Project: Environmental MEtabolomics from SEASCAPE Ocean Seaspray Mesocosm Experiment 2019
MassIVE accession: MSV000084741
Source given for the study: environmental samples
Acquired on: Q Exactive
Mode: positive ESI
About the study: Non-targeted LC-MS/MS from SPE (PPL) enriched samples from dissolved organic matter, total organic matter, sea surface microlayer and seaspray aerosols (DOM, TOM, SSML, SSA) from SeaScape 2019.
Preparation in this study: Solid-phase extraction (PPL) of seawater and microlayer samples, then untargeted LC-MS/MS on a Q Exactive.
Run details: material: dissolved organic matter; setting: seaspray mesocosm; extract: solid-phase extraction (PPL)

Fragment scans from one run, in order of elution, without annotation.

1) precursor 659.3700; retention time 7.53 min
strong (>30%): 659.3717 658.3693

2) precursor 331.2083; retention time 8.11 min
strong (>30%): 331.2086
medium (5-30%): 330.2422
weak (<5%): 331.2390 330.2002

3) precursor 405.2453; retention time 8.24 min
strong (>30%): 405.2456 404.2872
medium (5-30%): 405.2892

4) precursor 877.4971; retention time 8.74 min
strong (>30%): 877.4964

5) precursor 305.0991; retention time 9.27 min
strong (>30%): 305.0962
medium (5-30%): 287.1628 287.1243 273.0847 269.1539 259.1695 259.1310 245.1522 245.1146 231.1373 217.1199 213.1285 203.1070 199.1121 187.1097 185.1310 161.0955 159.1155 151.0394 145.1000 119.0844 84.0805

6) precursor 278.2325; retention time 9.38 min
strong (>30%): 260.2017 260.1655 260.1298 255.0216 233.1325 232.1335 218.1176 204.1012 164.1058

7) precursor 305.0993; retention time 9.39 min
strong (>30%): 305.0992
medium (5-30%): 287.1637 259.1315 247.1327 245.1533 221.1164 203.1062 137.0596
weak (<5%): 259.1682 245.1154 241.1213 231.1367 227.1426 213.1274 199.1117 187.1112 177.0894 163.0749 159.1174 145.1004 107.0850 84.0803

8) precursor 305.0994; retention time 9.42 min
strong (>30%): 305.0982
medium (5-30%): 287.1647 259.1684 259.1306 247.1320 245.1516 245.1135 203.1062 137.0596
weak (<5%): 287.1294 247.0941 241.1217 231.1376 217.1211 205.1214 199.1106 187.1118 177.0896 159.1167 151.0750 145.1006 84.0805

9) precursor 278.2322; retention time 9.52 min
strong (>30%): 260.1280 233.1336

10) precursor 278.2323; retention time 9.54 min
strong (>30%): 260.1285 233.1327 232.1330 105.0694 91.0536

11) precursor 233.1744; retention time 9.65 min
strong (>30%): 218.1088 218.0730 215.1426 215.1050 209.0397 205.1200 205.0999 191.1067 189.0557 187.1487 187.1119 187.0744 175.1106 173.1324 173.0959 173.0594 159.1166 159.0806 145.1010 133.1008 131.0861 119.0853

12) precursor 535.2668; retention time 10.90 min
strong (>30%): 279.1226 255.0861 253.1069 195.1144 193.0495
medium (5-30%): 463.2913 207.0654 167.0332 149.0231 122.0710
weak (<5%): 265.1048 217.0845

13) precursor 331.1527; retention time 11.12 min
strong (>30%): 248.1313 202.1258 198.1488 184.1149
medium (5-30%): 314.1768 314.1406 296.1673 230.1200 213.0932 186.1314 169.1045 167.0890 135.1155 127.0569 107.0847 102.0906 85.0644
weak (<5%): 286.1803 185.0983 159.0823 152.1425

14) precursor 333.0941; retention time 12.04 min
strong (>30%): 333.0976
medium (5-30%): 315.1950 315.1588 297.1482 287.1638 269.1533 255.1378 227.1428 203.1065 197.1317 189.1273 187.1112 185.1321 173.0958 167.0683 161.0959 151.0750 149.0960 149.0228 135.0802 121.1008 107.0852

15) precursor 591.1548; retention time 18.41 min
strong (>30%): 429.2820
medium (5-30%): 591.1561 499.1554 427.2657 371.2401 329.1939 313.1994 213.1096 197.1144 155.0678 139.0729
weak (<5%): 463.2394 407.2162 387.2344 271.1516 235.1108

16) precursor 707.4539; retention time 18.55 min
strong (>30%): 707.4554
medium (5-30%): 257.0780 235.0955 217.0840 149.0233
weak (<5%): 667.9199 632.0178 535.7595 534.9151 459.3577 437.6615 415.4963 330.8743 249.0750 204.1344 189.1243 146.8510 72.9937

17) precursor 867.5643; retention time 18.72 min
strong (>30%): 867.5641 796.5447 795.5430
medium (5-30%): 487.3230 385.2183
weak (<5%): 737.5047 443.2617

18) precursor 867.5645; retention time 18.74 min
strong (>30%): 867.5637 796.5452 795.5419
medium (5-30%): 443.2591 371.2398
weak (<5%): 508.5364 429.2816 385.2170 130.8319 119.0197

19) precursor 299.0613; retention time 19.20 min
strong (>30%): 281.2226 281.1892 281.1538 271.2048 271.1105 257.1526 253.1942 253.1577 243.1379 239.1414 225.1274 215.1425 211.1471 199.1465 197.1322 171.1164 169.0995 149.0588 145.1011 123.1168 109.1010 95.0849

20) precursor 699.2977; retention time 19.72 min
strong (>30%): 533.2720 435.1986
medium (5-30%): 608.8954 553.1638 507.3912 469.6764 324.9442 273.9889 273.8155 217.1186 210.0894 200.1074 199.0303 197.2302 187.8655 182.8373 171.0034 152.8432 149.0954 62.9376

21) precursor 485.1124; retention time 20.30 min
strong (>30%): 485.1120
medium (5-30%): 117.0544
weak (<5%): 480.8209 476.1941 443.7626 408.8483 347.7075 302.0504 291.2320 247.2062 231.2063 226.2388 173.0977 139.0377 127.8797 108.0612 101.9488 59.9964

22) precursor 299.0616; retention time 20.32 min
strong (>30%): 284.1173 281.1879 260.2375 257.1540 253.1959 239.1786 229.1204 225.1263 199.0578 197.1310 173.0956 171.1162 159.1168 122.0709

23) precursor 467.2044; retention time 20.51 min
strong (>30%): 355.0791 311.0894 242.9542 198.9644
medium (5-30%): 467.2033
weak (<5%): 224.9442 62.9813

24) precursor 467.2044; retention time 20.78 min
strong (>30%): 355.0797 311.0898 242.9545 198.9647
medium (5-30%): 467.2047
weak (<5%): 224.9436 62.9816

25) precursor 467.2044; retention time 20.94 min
strong (>30%): 355.0796 311.0898 242.9544 198.9646
medium (5-30%): 467.2045
weak (<5%): 224.9436 62.9815

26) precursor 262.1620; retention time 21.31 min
strong (>30%): 262.1621
weak (<5%): 242.0721

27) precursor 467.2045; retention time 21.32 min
strong (>30%): 355.0795 311.0897 242.9543 198.9646
medium (5-30%): 467.2068 62.9816
weak (<5%): 224.9437

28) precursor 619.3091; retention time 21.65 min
strong (>30%): 619.3091 499.3602
weak (<5%): 577.6989 539.3549 500.3629 239.0876

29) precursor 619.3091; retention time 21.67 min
strong (>30%): 619.3091 499.3602
weak (<5%): 539.3487 500.3651 265.1013 239.0862

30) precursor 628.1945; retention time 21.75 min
strong (>30%): 446.3476 418.3167 236.1495
medium (5-30%): 428.3369 400.3056 144.1019
weak (<5%): 162.1122

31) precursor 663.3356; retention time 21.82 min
strong (>30%): 663.3346 543.3857
weak (<5%): 583.3781 544.3911 411.2687 372.9961 239.0866 210.9089 206.2623 96.9883 58.9484

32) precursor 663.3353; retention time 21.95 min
strong (>30%): 663.3352 543.3857
medium (5-30%): 544.3901
weak (<5%): 642.6317 583.3754 540.8995 518.2568 506.4648 425.8305 399.4135 239.0849

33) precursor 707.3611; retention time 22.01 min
strong (>30%): 707.3607 587.4120
weak (<5%): 575.5052 536.3512 454.2195 403.2156 384.0684 203.0925 194.0614 161.0585 108.1438 101.9040 86.0064

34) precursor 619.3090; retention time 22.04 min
strong (>30%): 619.3090 499.3600
medium (5-30%): 613.5521 488.8558 480.5867 467.2473 413.6755 382.3241 343.2003 263.9602 190.1072
weak (<5%): 306.9334 257.1810 123.9047 87.9497 78.0490

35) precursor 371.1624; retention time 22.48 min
strong (>30%): 371.1631
medium (5-30%): 329.1904
weak (<5%): 353.8659 325.3423 301.1903 293.8881 290.7618 284.9203 255.0853 247.0866 231.2286 158.8741 150.1770 136.1472 118.9299 105.1278 91.0569 89.0594

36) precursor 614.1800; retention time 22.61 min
strong (>30%): 357.0675 301.0592 287.0072 241.0918 239.0947 167.0555 91.0570
medium (5-30%): 422.9894 358.0656 346.9713 305.0165 303.0545 302.0573 300.0605 299.0594 286.0080 285.0087 270.9739 240.0962 169.0512 149.0438 93.0537

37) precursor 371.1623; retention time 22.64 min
strong (>30%): 371.1633
weak (<5%): 329.1922 303.0203 285.0073 170.0628 131.1724 130.0664 123.9481 91.0571 89.0592 78.9082

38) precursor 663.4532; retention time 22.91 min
strong (>30%): 495.2656 439.2029
medium (5-30%): 551.3271 383.1404
weak (<5%): 327.0777

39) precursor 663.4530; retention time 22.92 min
strong (>30%): 495.2655 439.2030
medium (5-30%): 551.3269 383.1405
weak (<5%): 327.0780

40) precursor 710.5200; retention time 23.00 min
strong (>30%): 497.2737 496.2693 440.2086
medium (5-30%): 553.3347 552.3348 495.2665 494.4340 446.4186 441.2101 409.9851 345.3358 323.9369 258.8572 251.2468 131.0389 94.8862 62.9918 58.0837 58.0009

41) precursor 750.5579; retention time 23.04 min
strong (>30%): 579.3578 453.2183 327.0776
medium (5-30%): 734.2492 705.4970 664.2502 608.4360 393.0393 340.3600 276.3428 248.0915 232.7728 208.0947 112.9920 71.0854
weak (<5%): 152.9390

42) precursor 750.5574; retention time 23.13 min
strong (>30%): 579.3591 453.2185 327.0776
medium (5-30%): 705.4940 85.1005 71.0850
weak (<5%): 674.5969 606.0303 464.3004 389.1837 370.9000 370.2098 343.0600 290.3085 194.8076 112.0657 86.0981 64.0215

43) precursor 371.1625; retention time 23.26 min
strong (>30%): 371.1628
medium (5-30%): 329.1923
weak (<5%): 365.0230 255.0817 251.0227 195.0677 115.1399 112.0564 89.0592 59.0113

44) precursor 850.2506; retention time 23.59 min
strong (>30%): 359.0280 355.0687 303.0193 299.0616 285.0091 225.0428
medium (5-30%): 749.5778 373.0792 342.9997 341.0191 314.1916 286.9894 283.0306 281.0510 268.9765 223.0638 185.0195 167.0553 158.8751 144.8844 91.0568 70.0654

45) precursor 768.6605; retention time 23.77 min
strong (>30%): 376.3206
medium (5-30%): 768.6552 358.3076 348.3237 126.0547 97.1003
weak (<5%): 572.8572 552.2524 530.9306 503.1490 462.9501 436.8795 337.2574 268.2777 214.0383 149.9353 124.0387 120.9711 102.0183 68.8821 59.0745 55.0538

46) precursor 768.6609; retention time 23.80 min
strong (>30%): 376.3203
medium (5-30%): 768.6653 450.5042 358.3091 348.3230 126.0546 111.1157 97.1001 83.0847
weak (<5%): 684.8984 670.4131 558.4658 507.3712 466.5639 458.1326 451.6911 353.8290 124.0381 105.1177 93.1295 73.9774 67.0810

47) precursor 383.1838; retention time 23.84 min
strong (>30%): 383.1841 142.9386
weak (<5%): 303.2259 157.1002

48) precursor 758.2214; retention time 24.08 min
strong (>30%): 359.0274 344.9762 299.0616 239.0941 167.0553 91.0571
medium (5-30%): 746.3371 558.9708 348.1485 342.9993 341.0166 285.0110 283.0321 281.0523 250.9857 225.0419 221.0841 193.1653 149.0454 145.8742 114.0727 82.0619

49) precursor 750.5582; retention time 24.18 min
strong (>30%): 579.3589 453.2183 327.0781
medium (5-30%): 251.0455 85.1004 71.0850
weak (<5%): 583.6161 526.8896 428.7921 344.7889 294.8396 271.0280 271.0013 232.0339 139.9196 119.9918 91.8891 91.8739 83.0384 77.0717 57.0697

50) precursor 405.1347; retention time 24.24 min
strong (>30%): 145.0155 133.9744 115.9637
medium (5-30%): 241.1102 231.9414 213.9308 211.0988 173.0464 173.0102 171.0308 168.0314 163.0256 161.0107 159.0312 158.0101 156.9906 155.9949 155.0359 154.0158 143.0000 130.9998 128.0001

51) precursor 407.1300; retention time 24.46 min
strong (>30%): 147.0110 135.9701 117.9594
medium (5-30%): 238.9415 233.9372 215.9267 213.0947 175.0425 163.0048 161.0259 160.0051 158.9860 157.9907 157.0310 156.0104 145.0148 144.9957 141.9949 133.9747 132.9948 129.9947 115.9639

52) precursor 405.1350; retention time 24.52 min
strong (>30%): 145.0157 133.9746 115.9640
medium (5-30%): 241.1094 231.9421 213.9315 211.0988 181.0528 173.0471 171.0313 168.0314 163.0264 161.0105 158.0112 156.9907 155.9954 155.0364 154.0159 143.0000 140.0002 131.0001 128.0004

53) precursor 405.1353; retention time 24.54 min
strong (>30%): 145.0157 133.9745 115.9639
medium (5-30%): 241.1094 236.9470 231.9417 213.9311 211.0990 173.0470 168.0311 163.0261 161.0104 158.0106 156.9905 155.9951 155.0364 154.0159 143.0000 140.9954 140.0005 131.0002 128.0003

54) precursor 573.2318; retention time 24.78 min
strong (>30%): 573.2317 270.9861
medium (5-30%): 345.0228 198.9650
weak (<5%): 288.9965 271.9891 228.9751

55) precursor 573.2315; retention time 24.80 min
strong (>30%): 573.2318 270.9861
medium (5-30%): 345.0230 198.9649
weak (<5%): 288.9965 271.9892 228.9751

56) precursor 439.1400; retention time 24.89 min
strong (>30%): 434.1310 416.1200 336.1635 248.0867 235.0788 234.0712 209.0269 193.0320
medium (5-30%): 439.1373 411.1152 313.1475 276.1186 275.1114 251.0734 249.0951 233.0825 233.0624 221.0634 220.0554 210.0351 207.0475 118.9673

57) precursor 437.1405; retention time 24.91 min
strong (>30%): 432.1352 334.1677 246.0915 233.0836 232.0761 219.0679 207.0315 191.0366
medium (5-30%): 414.1246 409.1190 274.1234 273.1166 249.0784 247.0986 245.0848 231.0696 218.0604 217.0527 208.0399 205.0523 189.0210 116.9718

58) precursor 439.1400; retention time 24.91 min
strong (>30%): 434.1307 336.1633 248.0867 235.0789 234.0710 221.0630 209.0269 193.0318
medium (5-30%): 416.1196 411.1146 276.1185 275.1113 251.0737 249.0946 246.0916 233.0828 233.0626 220.0559 219.0474 210.0347 207.0473 195.0112

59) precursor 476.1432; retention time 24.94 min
strong (>30%): 285.0944 271.0787 229.0314
medium (5-30%): 430.1113 387.0538 373.0444 348.4024 337.0566 327.9941 326.9628 302.9626 298.9314 294.9735 257.0632 243.0471 155.9745 151.8131 132.9588 131.0860 95.9714 84.0865 67.8926

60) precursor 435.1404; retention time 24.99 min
strong (>30%): 412.1243 407.1188 389.1082 369.0821
medium (5-30%): 435.1416 430.1349 394.1121 392.0977 387.0948 367.0665 351.0725 269.0989 91.0542
weak (<5%): 379.0876 371.0944 365.0722 361.0743 267.0830 209.0255 131.0859

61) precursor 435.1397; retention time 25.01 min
strong (>30%): 412.1237 407.1183 389.1074 369.0813
medium (5-30%): 435.1404 430.1342 392.0993 387.0927 367.0661 351.0724 269.0986
weak (<5%): 394.1115 379.0856 365.0733 349.0557 285.0927 267.0825 209.0267 131.0852 91.0540
